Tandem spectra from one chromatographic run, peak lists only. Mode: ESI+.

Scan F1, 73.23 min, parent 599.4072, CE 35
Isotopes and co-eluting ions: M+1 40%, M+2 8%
-----
[207.0032, 4%]
[209.1084, 4%]
[221.0789, 16%]
[233.1533, 5%]
[247.1714, 4%]
[281.1776, 4%]
[287.2934, 4%]
[299.1626, 4%]
[364.3718, 6%]
[373.3522, 3%]
[377.3158, 7%]
[391.4234, 4%]
[415.3640, 5%]
[441.4639, 7%]
[489.6650, 3%]
[493.4088, 3%]
[507.4117, 100%]
[508.5048, 37%]
[563.4056, 9%]
[564.4026, 3%]
[581.4912, 48%]
[582.5292, 19%]
-----

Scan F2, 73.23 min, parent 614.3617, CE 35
-----
[221.0660, 23%]
[277.7246, 31%]
[307.1395, 18%]
[316.2300, 16%]
[344.3133, 21%]
[361.4478, 55%]
[362.2771, 44%]
[363.0416, 26%]
[413.2634, 15%]
[415.3732, 15%]
[426.2759, 18%]
[427.2003, 16%]
[487.5494, 55%]
[496.6995, 17%]
[505.5123, 18%]
[533.9813, 22%]
[544.0095, 26%]
[553.4554, 25%]
[580.3979, 18%]
[595.5219, 98%]
[596.4276, 100%]
[597.2424, 22%]
-----

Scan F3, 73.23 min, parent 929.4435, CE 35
-----
[291.1823, 7%]
[422.0528, 9%]
[541.3307, 11%]
[558.2313, 10%]
[616.4000, 10%]
[623.3685, 14%]
[629.4154, 19%]
[645.4240, 10%]
[662.4819, 8%]
[676.4830, 12%]
[677.1834, 9%]
[753.8069, 34%]
[767.4545, 17%]
[799.5694, 8%]
[802.7512, 100%]
[831.5694, 9%]
[885.4504, 8%]
[893.7589, 16%]
[896.3864, 8%]
[897.8084, 10%]
[910.9324, 31%]
[927.5516, 12%]
-----

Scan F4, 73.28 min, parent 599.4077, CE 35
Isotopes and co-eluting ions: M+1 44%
-----
[207.1822, 5%]
[209.1808, 5%]
[221.0448, 17%]
[223.1758, 5%]
[233.0701, 5%]
[281.3303, 7%]
[299.3658, 5%]
[359.2833, 4%]
[364.2808, 5%]
[365.4246, 5%]
[377.3774, 8%]
[391.3055, 6%]
[441.3634, 7%]
[442.3835, 3%]
[489.5972, 5%]
[493.4333, 5%]
[507.3851, 100%]
[508.4910, 29%]
[563.4706, 7%]
[564.5638, 4%]
[581.4864, 40%]
[582.5926, 13%]
-----

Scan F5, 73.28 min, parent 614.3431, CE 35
-----
[253.0210, 34%]
[291.1297, 16%]
[362.3273, 30%]
[378.7910, 17%]
[396.3995, 17%]
[413.1925, 22%]
[431.1203, 22%]
[469.1664, 32%]
[481.4945, 17%]
[487.5287, 21%]
[523.2307, 19%]
[530.8034, 40%]
[533.1180, 18%]
[541.6918, 20%]
[553.4890, 16%]
[568.2316, 75%]
[569.1673, 16%]
[569.8026, 15%]
[577.4360, 23%]
[595.4866, 100%]
[596.4296, 80%]
[599.0095, 16%]
-----

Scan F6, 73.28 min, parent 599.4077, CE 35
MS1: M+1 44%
-----
[207.2001, 3%]
[209.1335, 3%]
[221.1362, 13%]
[222.2363, 5%]
[261.2865, 3%]
[281.3425, 4%]
[299.3660, 3%]
[360.4348, 3%]
[364.3301, 3%]
[365.3567, 5%]
[374.3566, 3%]
[378.3635, 4%]
[401.2154, 4%]
[442.4685, 6%]
[494.4752, 4%]
[507.4164, 20%]
[508.4514, 100%]
[509.4722, 25%]
[526.4156, 4%]
[564.5074, 9%]
[582.4494, 65%]
[583.5374, 9%]
-----

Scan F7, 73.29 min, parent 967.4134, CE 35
-----
[445.3705, 32%]
[455.2814, 33%]
[461.0294, 32%]
[671.1314, 19%]
[696.5845, 25%]
[700.4418, 26%]
[703.3306, 24%]
[713.0587, 26%]
[715.1710, 44%]
[719.2735, 18%]
[747.4636, 14%]
[774.4276, 22%]
[832.7893, 19%]
[833.8514, 40%]
[870.6581, 66%]
[878.9228, 31%]
[883.7642, 20%]
[923.3183, 21%]
[925.6633, 26%]
[938.2006, 12%]
[949.0357, 100%]
[949.7212, 65%]
-----

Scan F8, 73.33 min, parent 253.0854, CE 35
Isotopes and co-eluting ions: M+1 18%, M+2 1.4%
-----
[107.0512, 2%]
[122.9978, 2%]
[128.9461, 13%]
[129.8241, 3%]
[151.0614, 100%]
[152.0275, 8%]
[165.9918, 1%]
[167.1091, 1%]
[179.1267, 5%]
[185.0394, 5%]
[191.0615, 1%]
[197.0689, 7%]
[210.1987, 1%]
[225.1450, 8%]
[238.0722, 18%]
[239.2426, 3%]
[251.0639, 5%]
-----

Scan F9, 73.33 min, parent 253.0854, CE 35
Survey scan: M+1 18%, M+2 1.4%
-----
[128.9907, 18%]
[150.9494, 100%]
[152.0420, 23%]
[153.1634, 6%]
[179.0789, 5%]
[185.1393, 5%]
[197.0986, 6%]
[197.9790, 4%]
[225.0767, 5%]
[238.1321, 27%]
[239.3010, 8%]
[251.0900, 4%]
-----

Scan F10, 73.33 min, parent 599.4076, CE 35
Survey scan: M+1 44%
-----
[221.1442, 9%]
[222.1175, 8%]
[233.2719, 3%]
[286.1941, 4%]
[360.3154, 4%]
[365.3563, 4%]
[374.2573, 4%]
[377.4282, 4%]
[378.3871, 6%]
[392.3555, 6%]
[416.4103, 4%]
[441.3405, 4%]
[442.3821, 7%]
[490.4532, 4%]
[494.4670, 4%]
[507.4641, 24%]
[508.4999, 100%]
[509.5263, 22%]
[546.4805, 4%]
[564.3439, 11%]
[582.4810, 59%]
[583.4887, 16%]
-----

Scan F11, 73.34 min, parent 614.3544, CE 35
-----
[299.8391, 24%]
[361.1799, 53%]
[362.2073, 74%]
[451.3665, 29%]
[463.3926, 24%]
[478.6707, 30%]
[480.1040, 27%]
[487.3029, 24%]
[488.3502, 41%]
[500.3448, 22%]
[524.3869, 30%]
[529.4294, 28%]
[544.6984, 27%]
[553.4688, 36%]
[556.4675, 31%]
[568.3185, 55%]
[574.2856, 34%]
[576.2790, 29%]
[578.4907, 76%]
[595.4489, 100%]
[596.4797, 70%]
[597.4062, 92%]
-----

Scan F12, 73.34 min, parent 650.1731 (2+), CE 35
-----
[221.1505, 2%]
[237.2975, 1%]
[307.9966, 1%]
[352.0001, 3%]
[397.4999, 4%]
[398.1011, 15%]
[524.0871, 100%]
[589.5566, 1%]
[604.1309, 3%]
[613.7073, 1%]
[615.8651, 3%]
[616.5016, 16%]
[617.5757, 3%]
[631.4281, 4%]
[632.4211, 2%]
-----

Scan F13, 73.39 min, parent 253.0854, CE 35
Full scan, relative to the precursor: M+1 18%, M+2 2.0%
-----
[128.9548, 12%]
[150.9591, 100%]
[152.0949, 11%]
[197.1896, 6%]
[225.1378, 6%]
[226.1290, 4%]
[238.2151, 18%]
[239.2075, 3%]
-----

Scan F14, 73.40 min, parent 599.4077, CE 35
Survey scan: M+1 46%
-----
[207.2564, 3%]
[209.1525, 5%]
[222.2131, 9%]
[233.1728, 4%]
[247.1830, 3%]
[364.2034, 5%]
[365.2748, 4%]
[366.3327, 3%]
[374.4547, 4%]
[377.3505, 3%]
[378.3824, 4%]
[402.3616, 3%]
[416.4423, 3%]
[441.4281, 3%]
[442.3610, 7%]
[494.5562, 3%]
[507.3978, 17%]
[508.4532, 100%]
[509.4899, 17%]
[564.4324, 10%]
[582.4949, 67%]
[583.6220, 13%]
-----

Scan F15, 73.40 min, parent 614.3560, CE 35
-----
[225.0737, 17%]
[316.2725, 37%]
[339.1602, 18%]
[343.1581, 20%]
[358.0775, 20%]
[361.2484, 19%]
[362.2015, 50%]
[464.9741, 23%]
[511.5436, 28%]
[514.9100, 18%]
[526.7493, 22%]
[535.2484, 23%]
[553.2808, 18%]
[555.3765, 29%]
[569.4452, 21%]
[571.5611, 19%]
[578.0335, 27%]
[586.5750, 40%]
[587.2510, 25%]
[595.5392, 100%]
[596.4682, 84%]
[597.2759, 25%]
-----

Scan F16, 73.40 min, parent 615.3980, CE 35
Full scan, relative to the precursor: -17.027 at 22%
-----
[193.1216, 8%]
[209.1329, 11%]
[221.1779, 21%]
[233.0909, 11%]
[235.2223, 9%]
[237.0323, 8%]
[286.2216, 21%]
[297.2906, 10%]
[315.3072, 12%]
[327.2460, 9%]
[363.3527, 9%]
[369.3567, 9%]
[371.2683, 9%]
[378.3198, 9%]
[381.2701, 8%]
[407.4142, 12%]
[441.4690, 18%]
[523.4915, 100%]
[533.5754, 9%]
[579.3236, 24%]
[596.8044, 19%]
[597.5004, 71%]
-----

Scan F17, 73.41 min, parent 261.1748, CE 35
-----
[117.0520, 1%]
[145.0078, 100%]
[162.9821, 70%]
[215.1651, 2%]
[243.1957, 42%]
-----

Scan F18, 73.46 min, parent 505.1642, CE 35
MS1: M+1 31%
-----
[253.0808, 100%]
[277.2629, 10%]
[290.2633, 9%]
[323.1388, 19%]
[335.0134, 32%]
[351.1551, 16%]
[365.2787, 11%]
[367.3635, 8%]
[395.0160, 13%]
[401.3268, 30%]
[419.6732, 10%]
[431.6503, 10%]
[445.4551, 8%]
[447.3117, 14%]
[459.4271, 16%]
[460.3470, 15%]
[461.3886, 20%]
[464.2539, 21%]
[468.9851, 15%]
[477.2467, 15%]
[486.6991, 49%]
[487.3683, 92%]
-----

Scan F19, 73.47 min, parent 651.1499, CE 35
-----
[271.0712, 100%]
[313.2385, 1%]
[398.1285, 2%]
[399.0769, 1%]
[403.2208, 2%]
[433.1857, 5%]
[475.2654, 5%]
[501.1920, 2%]
[519.1437, 64%]
[524.4604, 24%]
[525.2867, 2%]
[565.1233, 6%]
[606.8397, 1%]
[617.4205, 6%]
[618.2464, 1%]
[619.0381, 1%]
[632.8194, 2%]
[633.6297, 4%]
-----

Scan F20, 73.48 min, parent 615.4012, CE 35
-----
[203.1004, 6%]
[221.0959, 23%]
[222.9180, 10%]
[233.1405, 13%]
[237.2759, 7%]
[277.1894, 7%]
[286.2023, 26%]
[297.2143, 12%]
[325.1789, 7%]
[363.0757, 7%]
[377.2748, 8%]
[378.3541, 7%]
[389.3942, 10%]
[433.1953, 7%]
[441.4215, 21%]
[490.6578, 6%]
[523.4501, 100%]
[533.5865, 8%]
[561.4054, 6%]
[579.5003, 11%]
[596.6107, 23%]
[597.4848, 81%]
-----

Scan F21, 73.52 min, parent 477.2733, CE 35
-----
[335.2902, 100%]
[459.1422, 6%]
-----

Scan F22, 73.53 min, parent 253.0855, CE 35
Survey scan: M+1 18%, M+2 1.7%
-----
[103.9666, 4%]
[129.0854, 12%]
[130.1222, 26%]
[134.8707, 3%]
[150.9114, 100%]
[152.0291, 89%]
[153.0702, 22%]
[167.0611, 4%]
[180.0867, 4%]
[186.1578, 3%]
[197.1947, 5%]
[198.0309, 9%]
[207.1420, 5%]
[209.1110, 3%]
[210.9162, 10%]
[213.1746, 5%]
[226.1744, 12%]
[232.0024, 3%]
[237.2018, 11%]
[239.1355, 25%]
[240.0320, 11%]
[240.8687, 4%]
-----

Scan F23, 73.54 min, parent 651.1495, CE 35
-----
[271.0740, 100%]
[313.1666, 2%]
[403.2307, 1%]
[433.1801, 7%]
[475.1142, 5%]
[501.1413, 2%]
[519.1418, 66%]
[520.2158, 1%]
[524.5262, 5%]
[565.1206, 5%]
[578.2256, 1%]
[607.2010, 2%]
[616.8950, 2%]
[617.5845, 3%]
[618.4211, 1%]
[632.3001, 2%]
[633.2939, 5%]
[641.7984, 1%]
-----

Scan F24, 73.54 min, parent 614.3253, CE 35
-----
[355.1031, 14%]
[367.8636, 21%]
[387.0352, 15%]
[421.1176, 25%]
[426.3603, 17%]
[441.4684, 16%]
[449.3566, 22%]
[466.3231, 29%]
[523.7706, 15%]
[527.3810, 15%]
[553.6897, 13%]
[554.4992, 14%]
[555.6176, 20%]
[558.4973, 18%]
[570.1923, 31%]
[576.3594, 19%]
[579.8950, 20%]
[581.8998, 17%]
[595.6036, 100%]
[596.6594, 37%]
[597.3426, 17%]
[605.1905, 17%]
-----

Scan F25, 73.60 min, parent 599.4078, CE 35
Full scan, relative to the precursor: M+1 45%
-----
[203.1627, 3%]
[207.1638, 5%]
[209.1921, 6%]
[221.1877, 14%]
[233.2257, 5%]
[261.2781, 4%]
[273.2198, 4%]
[281.3282, 8%]
[299.3306, 4%]
[359.3044, 3%]
[365.2819, 3%]
[373.4042, 5%]
[377.0728, 3%]
[391.3784, 5%]
[401.3998, 4%]
[415.3944, 4%]
[441.3959, 9%]
[489.4673, 8%]
[493.3170, 5%]
[507.3778, 100%]
[563.5239, 11%]
[581.4631, 45%]
-----

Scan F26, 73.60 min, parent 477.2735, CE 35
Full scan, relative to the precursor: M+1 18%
-----
[335.3259, 100%]
[459.2121, 5%]
-----

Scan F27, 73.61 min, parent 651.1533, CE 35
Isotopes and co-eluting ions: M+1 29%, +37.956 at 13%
-----
[271.1039, 100%]
[311.2396, 1%]
[313.2894, 2%]
[403.2305, 3%]
[433.1451, 5%]
[475.1509, 3%]
[501.0248, 2%]
[502.3911, 2%]
[518.5828, 3%]
[519.2274, 58%]
[520.2678, 3%]
[524.5588, 2%]
[565.1896, 4%]
[617.3486, 2%]
[618.1926, 1%]
[632.3997, 1%]
[633.2631, 4%]
-----

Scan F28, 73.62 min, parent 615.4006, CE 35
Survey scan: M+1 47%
-----
[211.1703, 4%]
[221.1294, 16%]
[225.1416, 3%]
[233.0269, 5%]
[239.1672, 4%]
[269.1638, 4%]
[286.1758, 5%]
[289.2878, 5%]
[343.3210, 4%]
[363.4203, 5%]
[389.3857, 10%]
[407.2236, 5%]
[429.3872, 4%]
[441.3418, 5%]
[505.4224, 9%]
[509.3787, 7%]
[523.4066, 100%]
[557.4496, 5%]
[561.5994, 5%]
[579.6522, 8%]
[596.6745, 5%]
[597.5391, 53%]
-----

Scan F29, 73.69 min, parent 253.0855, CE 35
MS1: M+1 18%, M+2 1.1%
-----
[123.1375, 2%]
[128.9651, 11%]
[150.9899, 100%]
[151.8779, 11%]
[161.1074, 1%]
[166.9125, 4%]
[169.2051, 2%]
[179.2215, 2%]
[182.0715, 2%]
[183.2315, 1%]
[185.0570, 3%]
[197.1570, 6%]
[225.0228, 12%]
[226.0360, 1%]
[234.9230, 1%]
[238.0448, 16%]
[239.1084, 3%]
-----

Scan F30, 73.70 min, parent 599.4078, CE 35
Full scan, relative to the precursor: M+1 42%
-----
[207.1080, 3%]
[209.1902, 4%]
[221.1585, 15%]
[233.2349, 4%]
[235.1999, 3%]
[237.1652, 3%]
[247.1183, 3%]
[273.2011, 3%]
[281.1666, 9%]
[299.2587, 4%]
[364.3011, 5%]
[373.2382, 4%]
[377.3595, 5%]
[391.3122, 5%]
[415.2489, 3%]
[441.4463, 8%]
[489.5120, 6%]
[493.4438, 4%]
[507.4625, 100%]
[525.4418, 4%]
[563.4085, 8%]
[581.4778, 39%]
-----

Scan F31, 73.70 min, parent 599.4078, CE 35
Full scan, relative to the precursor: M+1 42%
-----
[207.0439, 5%]
[209.0490, 6%]
[221.1424, 17%]
[233.1693, 5%]
[237.1532, 4%]
[275.2872, 4%]
[281.2419, 8%]
[299.2933, 5%]
[341.1010, 4%]
[364.2827, 6%]
[373.4346, 5%]
[377.3331, 7%]
[391.0080, 8%]
[415.3455, 5%]
[441.3831, 9%]
[489.4078, 6%]
[493.5078, 4%]
[507.4464, 100%]
[508.4731, 27%]
[563.4915, 9%]
[581.4891, 50%]
[582.5692, 19%]
-----

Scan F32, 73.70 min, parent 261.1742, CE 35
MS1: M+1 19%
-----
[117.0430, 2%]
[145.0034, 100%]
[162.9868, 62%]
[243.1904, 38%]
-----

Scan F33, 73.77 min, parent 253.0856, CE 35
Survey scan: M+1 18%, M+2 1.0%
-----
[103.0715, 5%]
[129.0102, 8%]
[150.9731, 100%]
[151.9348, 5%]
[157.1896, 2%]
[158.0030, 1%]
[165.0258, 2%]
[165.9506, 2%]
[167.0167, 7%]
[169.0618, 3%]
[170.9905, 1%]
[178.9982, 6%]
[180.1180, 1%]
[185.1647, 2%]
[190.0950, 1%]
[193.0512, 3%]
[194.0877, 1%]
[197.1027, 6%]
[217.0758, 2%]
[225.2729, 9%]
[238.2015, 17%]
[239.0002, 3%]
-----

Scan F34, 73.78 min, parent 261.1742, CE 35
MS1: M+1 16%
-----
[145.1075, 100%]
[163.0398, 61%]
[215.1217, 1%]
[243.1159, 34%]
-----

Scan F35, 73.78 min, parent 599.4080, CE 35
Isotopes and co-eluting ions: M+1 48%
-----
[207.2382, 3%]
[209.1323, 5%]
[221.1007, 10%]
[233.0797, 3%]
[235.2587, 3%]
[237.1739, 3%]
[281.2058, 5%]
[291.3270, 3%]
[299.3365, 3%]
[315.1221, 3%]
[359.3438, 2%]
[364.4283, 3%]
[373.2067, 3%]
[377.3229, 4%]
[391.4056, 5%]
[415.4669, 4%]
[441.3762, 6%]
[489.4546, 4%]
[493.4099, 4%]
[507.3968, 100%]
[563.5478, 6%]
[581.4575, 39%]
-----

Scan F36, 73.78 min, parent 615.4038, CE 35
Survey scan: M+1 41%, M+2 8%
-----
[221.1053, 15%]
[223.2122, 4%]
[237.1901, 3%]
[273.2745, 3%]
[274.7105, 3%]
[287.2465, 4%]
[289.2626, 3%]
[299.2823, 4%]
[377.3907, 5%]
[389.3395, 7%]
[411.3708, 4%]
[417.4024, 3%]
[505.4050, 9%]
[509.4330, 8%]
[523.4056, 100%]
[524.5114, 28%]
[541.3958, 5%]
[557.4632, 6%]
[579.5063, 9%]
[580.5414, 4%]
[597.4926, 64%]
[598.3985, 27%]
-----

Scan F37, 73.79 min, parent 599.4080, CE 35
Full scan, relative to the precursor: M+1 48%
-----
[207.1587, 4%]
[209.1270, 5%]
[221.1723, 18%]
[233.1993, 4%]
[237.1635, 3%]
[247.2544, 4%]
[281.2196, 8%]
[299.2631, 6%]
[365.4053, 3%]
[373.3124, 4%]
[377.2599, 6%]
[391.2107, 7%]
[415.3759, 3%]
[441.4261, 7%]
[489.3024, 4%]
[493.2884, 4%]
[507.4247, 100%]
[508.4103, 27%]
[563.4930, 9%]
[564.4352, 4%]
[581.5222, 42%]
[582.4993, 16%]
-----

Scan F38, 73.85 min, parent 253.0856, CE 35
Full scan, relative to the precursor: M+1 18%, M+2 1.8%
-----
[104.9440, 3%]
[107.1379, 1%]
[129.0164, 8%]
[130.0714, 1%]
[136.9059, 1%]
[141.0408, 1%]
[151.0578, 100%]
[151.9473, 2%]
[167.1824, 2%]
[171.1358, 2%]
[179.0237, 8%]
[180.9868, 2%]
[182.1611, 2%]
[193.0927, 3%]
[197.1006, 3%]
[206.9999, 2%]
[211.0331, 2%]
[224.2200, 2%]
[225.0947, 9%]
[235.0003, 6%]
[238.1183, 18%]
[239.1535, 5%]
-----

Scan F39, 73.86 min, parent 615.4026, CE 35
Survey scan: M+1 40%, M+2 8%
-----
[195.2267, 4%]
[207.1545, 4%]
[209.2516, 3%]
[221.1109, 16%]
[247.1247, 3%]
[287.2934, 6%]
[373.3726, 3%]
[377.3059, 4%]
[389.3502, 7%]
[411.2849, 3%]
[417.3560, 4%]
[429.3515, 5%]
[457.4725, 4%]
[505.4732, 7%]
[509.3729, 8%]
[523.3960, 100%]
[524.4484, 26%]
[557.4051, 7%]
[579.5220, 11%]
[580.7091, 5%]
[597.4846, 66%]
[598.4664, 23%]
-----

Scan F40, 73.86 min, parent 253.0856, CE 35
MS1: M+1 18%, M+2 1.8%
-----
[129.0434, 7%]
[150.9539, 100%]
[151.9782, 9%]
[167.0689, 4%]
[179.0741, 3%]
[185.1487, 3%]
[197.0633, 4%]
[225.2100, 9%]
[238.0561, 16%]
[239.0690, 4%]
[251.1677, 3%]
-----

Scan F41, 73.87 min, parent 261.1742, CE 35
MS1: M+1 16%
-----
[145.0625, 65%]
[146.0416, 100%]
[163.0760, 43%]
[164.1115, 59%]
[244.1683, 61%]
-----

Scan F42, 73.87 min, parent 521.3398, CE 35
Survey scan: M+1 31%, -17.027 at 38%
-----
[163.0750, 3%]
[243.1624, 7%]
[261.1334, 100%]
[293.7448, 2%]
[297.7251, 2%]
[333.3450, 2%]
[356.0198, 2%]
[363.4202, 4%]
[403.1480, 2%]
[408.7739, 2%]
[440.3638, 4%]
[444.0289, 2%]
[447.3770, 2%]
[449.2679, 2%]
[457.5576, 2%]
[461.2721, 5%]
[483.5245, 2%]
[485.5053, 2%]
[502.5031, 2%]
[503.4907, 21%]
[504.3838, 2%]
[512.3542, 4%]
-----

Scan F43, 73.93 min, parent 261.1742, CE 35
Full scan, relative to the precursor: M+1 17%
-----
[145.0080, 66%]
[146.0504, 100%]
[163.1078, 43%]
[164.0915, 53%]
[244.1633, 61%]
-----

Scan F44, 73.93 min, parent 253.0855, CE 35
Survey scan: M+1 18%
-----
[129.0036, 9%]
[151.0517, 100%]
[151.9891, 13%]
[197.1167, 5%]
[225.0576, 9%]
[237.9951, 21%]
[239.0863, 5%]
-----

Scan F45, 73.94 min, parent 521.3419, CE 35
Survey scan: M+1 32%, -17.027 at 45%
-----
[163.1622, 2%]
[261.1506, 100%]
[262.0073, 1%]
[309.2922, 1%]
[321.6812, 1%]
[357.2610, 3%]
[361.1517, 2%]
[381.1768, 2%]
[385.7752, 2%]
[423.2419, 1%]
[433.3945, 1%]
[435.8997, 2%]
[453.6792, 1%]
[462.7417, 1%]
[466.9498, 1%]
[475.0989, 2%]
[477.1799, 2%]
[485.1710, 1%]
[493.5683, 2%]
[497.7084, 1%]
[503.4400, 13%]
[512.6886, 6%]
-----

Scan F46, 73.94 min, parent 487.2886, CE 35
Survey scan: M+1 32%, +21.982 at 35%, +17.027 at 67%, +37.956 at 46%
-----
[233.1881, 7%]
[307.0739, 8%]
[309.2990, 20%]
[343.1140, 13%]
[351.3040, 8%]
[375.2683, 12%]
[395.3851, 11%]
[401.3747, 13%]
[413.3844, 17%]
[429.1983, 7%]
[441.1462, 41%]
[444.5389, 9%]
[445.8936, 21%]
[452.4631, 6%]
[457.1442, 8%]
[459.2139, 7%]
[461.0042, 6%]
[463.6940, 12%]
[465.5525, 14%]
[469.3135, 100%]
[472.6896, 16%]
[478.0429, 8%]
-----

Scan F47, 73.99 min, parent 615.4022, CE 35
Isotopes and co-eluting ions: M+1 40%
-----
[207.1622, 3%]
[221.1129, 14%]
[223.2033, 3%]
[233.0475, 3%]
[235.2152, 3%]
[237.2131, 3%]
[273.1549, 3%]
[287.2695, 4%]
[363.2916, 3%]
[364.3801, 3%]
[389.3633, 5%]
[411.4575, 4%]
[417.3527, 4%]
[429.5037, 5%]
[457.3248, 4%]
[505.4343, 9%]
[509.4023, 7%]
[523.4245, 100%]
[541.4003, 5%]
[557.6314, 6%]
[579.5479, 12%]
[597.4734, 60%]
-----

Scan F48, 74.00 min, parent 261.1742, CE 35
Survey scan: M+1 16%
-----
[145.0153, 64%]
[146.0346, 100%]
[163.0074, 39%]
[163.9760, 66%]
[244.1405, 60%]
-----

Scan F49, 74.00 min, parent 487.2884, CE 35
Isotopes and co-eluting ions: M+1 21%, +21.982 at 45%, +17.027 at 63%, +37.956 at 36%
-----
[323.1571, 10%]
[324.4012, 12%]
[325.1485, 31%]
[343.3516, 8%]
[367.1227, 8%]
[371.1904, 13%]
[375.2130, 14%]
[377.2707, 14%]
[395.4257, 22%]
[399.2948, 8%]
[405.9286, 9%]
[409.4366, 10%]
[437.7097, 9%]
[441.2865, 49%]
[445.9157, 16%]
[449.9203, 13%]
[450.9924, 16%]
[455.2326, 8%]
[458.3098, 9%]
[465.3660, 10%]
[468.3930, 37%]
[469.3305, 100%]
-----

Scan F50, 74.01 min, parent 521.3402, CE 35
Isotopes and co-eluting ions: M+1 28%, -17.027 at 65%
-----
[163.0427, 4%]
[243.2371, 6%]
[261.1675, 100%]
[337.3888, 1%]
[351.2978, 2%]
[357.2004, 2%]
[367.2039, 2%]
[420.9099, 1%]
[424.9504, 2%]
[437.3441, 2%]
[457.2942, 1%]
[463.4681, 4%]
[475.4066, 2%]
[478.2365, 2%]
[485.1349, 2%]
[493.5826, 1%]
[498.7229, 1%]
[502.7120, 5%]
[503.5077, 8%]
[504.3514, 2%]
[512.1860, 6%]
[512.9488, 1%]
-----

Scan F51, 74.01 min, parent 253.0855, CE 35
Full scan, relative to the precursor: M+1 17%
-----
[128.9882, 8%]
[150.9913, 100%]
[152.0322, 10%]
[169.1641, 3%]
[179.0109, 4%]
[185.1691, 4%]
[197.2325, 5%]
[225.0261, 10%]
[238.1045, 17%]
[239.1798, 3%]
-----

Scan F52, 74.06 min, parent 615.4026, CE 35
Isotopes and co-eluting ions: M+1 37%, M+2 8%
-----
[195.1149, 4%]
[207.2000, 3%]
[209.1697, 3%]
[221.1772, 15%]
[287.2521, 5%]
[303.3406, 3%]
[311.2677, 3%]
[371.2978, 3%]
[373.3317, 3%]
[375.3307, 3%]
[377.3597, 3%]
[389.3919, 8%]
[417.3798, 3%]
[429.3024, 5%]
[457.4141, 3%]
[505.5450, 12%]
[509.4726, 8%]
[523.4619, 100%]
[541.4355, 5%]
[557.5045, 6%]
[579.4659, 11%]
[597.4595, 60%]
-----

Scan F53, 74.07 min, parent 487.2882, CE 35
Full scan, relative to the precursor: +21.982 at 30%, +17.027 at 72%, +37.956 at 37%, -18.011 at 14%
-----
[265.7163, 13%]
[314.9814, 11%]
[325.2853, 11%]
[335.2253, 10%]
[356.9806, 13%]
[358.2233, 14%]
[377.3813, 18%]
[395.4884, 15%]
[397.3935, 13%]
[405.1096, 13%]
[413.1833, 24%]
[424.8003, 15%]
[425.4537, 12%]
[441.2055, 58%]
[446.0313, 9%]
[451.2198, 9%]
[457.9697, 16%]
[459.1321, 15%]
[468.7305, 35%]
[469.3724, 100%]
[477.9309, 11%]
[478.6953, 16%]
-----

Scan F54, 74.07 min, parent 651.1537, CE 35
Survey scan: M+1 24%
-----
[271.0800, 100%]
[313.1334, 1%]
[433.0114, 5%]
[475.1687, 5%]
[501.2482, 1%]
[519.1611, 63%]
[553.2763, 1%]
[561.1407, 2%]
[565.1554, 5%]
[597.9984, 1%]
[632.3851, 2%]
[633.2648, 4%]
-----

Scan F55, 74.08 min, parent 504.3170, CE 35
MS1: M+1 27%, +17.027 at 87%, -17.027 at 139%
-----
[214.8918, 22%]
[217.9031, 6%]
[232.7554, 9%]
[286.0074, 10%]
[307.2565, 12%]
[318.1434, 15%]
[325.2546, 89%]
[385.3759, 7%]
[415.3191, 7%]
[416.2534, 7%]
[430.3839, 11%]
[432.7142, 17%]
[444.4591, 8%]
[462.7212, 18%]
[468.7659, 36%]
[469.5439, 43%]
[477.7862, 10%]
[480.5731, 11%]
[485.9665, 33%]
[486.7082, 100%]
[487.4238, 18%]
[495.9719, 7%]
-----

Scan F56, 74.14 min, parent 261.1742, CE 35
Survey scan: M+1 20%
-----
[144.9930, 100%]
[162.9535, 60%]
[243.1340, 36%]
-----

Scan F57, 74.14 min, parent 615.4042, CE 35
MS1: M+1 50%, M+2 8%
-----
[207.0680, 5%]
[209.1973, 3%]
[221.1906, 11%]
[233.0641, 3%]
[259.2917, 3%]
[287.2737, 5%]
[289.1708, 3%]
[299.3677, 3%]
[363.3871, 3%]
[389.2858, 5%]
[407.3283, 3%]
[417.3542, 5%]
[429.3611, 5%]
[457.4935, 3%]
[465.3674, 3%]
[505.4845, 11%]
[509.5599, 8%]
[523.4883, 100%]
[541.4761, 4%]
[557.5362, 9%]
[579.5892, 12%]
[597.5071, 61%]
-----

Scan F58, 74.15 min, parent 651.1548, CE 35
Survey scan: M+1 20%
-----
[271.0647, 100%]
[313.1702, 2%]
[345.2325, 1%]
[403.0929, 3%]
[415.0674, 1%]
[433.1880, 4%]
[475.1722, 4%]
[501.2134, 4%]
[519.1516, 61%]
[565.0687, 8%]
[606.9911, 2%]
[615.4590, 1%]
[632.3891, 5%]
[633.5889, 5%]
-----

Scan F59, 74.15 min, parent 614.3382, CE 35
-----
[261.1748, 16%]
[345.1316, 19%]
[369.4287, 27%]
[387.4698, 26%]
[457.5070, 20%]
[469.3447, 20%]
[493.2244, 20%]
[509.0921, 35%]
[510.7161, 22%]
[537.2285, 28%]
[538.4749, 38%]
[553.5002, 73%]
[554.5768, 16%]
[570.4302, 20%]
[571.8687, 16%]
[577.9496, 23%]
[581.5462, 18%]
[582.7015, 16%]
[585.5005, 18%]
[595.6684, 100%]
[596.5667, 53%]
[597.4622, 47%]
-----

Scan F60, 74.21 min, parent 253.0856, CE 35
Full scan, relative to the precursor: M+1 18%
-----
[103.0049, 2%]
[129.0745, 6%]
[150.9554, 100%]
[152.0408, 4%]
[154.1917, 1%]
[166.2047, 2%]
[167.1266, 5%]
[169.2211, 1%]
[177.0799, 2%]
[179.0678, 5%]
[182.0322, 2%]
[194.2260, 1%]
[197.1479, 4%]
[207.1160, 1%]
[211.2065, 2%]
[217.2138, 2%]
[225.0741, 11%]
[232.0923, 2%]
[235.1691, 5%]
[238.1369, 8%]
[239.1041, 2%]
[251.2705, 1%]
-----

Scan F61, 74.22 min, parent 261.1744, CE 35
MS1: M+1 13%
-----
[144.9803, 100%]
[163.0377, 63%]
[243.1278, 37%]
-----

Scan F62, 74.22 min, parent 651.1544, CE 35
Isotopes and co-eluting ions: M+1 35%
-----
[271.0799, 100%]
[403.2715, 2%]
[433.1637, 3%]
[475.1968, 3%]
[519.1766, 61%]
[565.1214, 4%]
[632.3962, 3%]
[633.4682, 3%]
-----

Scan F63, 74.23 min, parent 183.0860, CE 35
-----
[68.9883, 4%]
[86.9682, 1%]
[99.0336, 2%]
[110.9329, 4%]
[123.1534, 1%]
[129.0328, 10%]
[137.0387, 1%]
[141.9094, 10%]
[146.9892, 58%]
[155.0264, 1%]
[165.0539, 100%]
-----

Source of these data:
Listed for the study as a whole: Petroselinum crispum, blank sample
MS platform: LTQ-FT (Thermo Fisher Scientific)
Sample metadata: treatment: cultivation shelf grown, 15N labeled; cultivar: Paramount; tissue: shoot
Study: LC-MS analysis of parsley
Accession: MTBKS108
